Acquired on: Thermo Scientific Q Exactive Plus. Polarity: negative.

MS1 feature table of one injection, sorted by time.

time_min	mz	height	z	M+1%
5.16	261.128	9.6e4	-	-
5.17	241.108	1.0e5	1	12
5.17	235.082	9.3e4	1	12
5.18	257.140	3.1e5	1	13
5.18	293.102	1.8e5	1	13
5.19	216.088	1.5e5	1	12
5.21	165.056	4.9e5	1	10
5.21	165.019	2.6e5	-	-
5.21	219.124	1.7e5	1	12
5.21	214.880	1.3e5	-	-
5.21	297.109	1.2e5	1	15
5.21	241.899	1.0e5	-	-
5.24	309.119	1.9e5	1	14
5.24	339.166	1.2e5	1	16
5.26	170.082	1.0e5	-	-
5.27	167.071	1.5e5	1	9
5.27	356.183	9.7e4	-	-
5.28	342.167	2.3e5	-	-
5.30	243.171	4.5e5	1	13
5.33	358.198	2.2e5	1	16
5.34	206.046	8.4e5	1	10
5.34	267.099	5.4e5	1	12
5.34	165.019	4.4e5	-	-
5.34	269.042	1.3e5	1	13
5.35	573.201	3.3e5	1	30
5.35	305.067	8.0e4	1	14
5.36	260.104	2.0e5	1	14
5.37	375.167	9.3e4	1	18
5.39	165.019	6.3e5	-	-
5.41	571.185	4.9e5	1	29
5.41	213.077	1.9e5	1	10
5.41	285.089	1.3e5	2	33
5.43	293.151	3.1e5	1	15
5.43	190.051	1.6e5	1	8
5.43	390.115	8.3e5	1	16
5.43	655.246	6.9e5	1	29
5.43	349.102	3.5e5	1	16
5.43	181.051	2.1e5	1	10
5.43	677.229	1.9e5	1	29
5.43	283.093	1.7e5	1	11
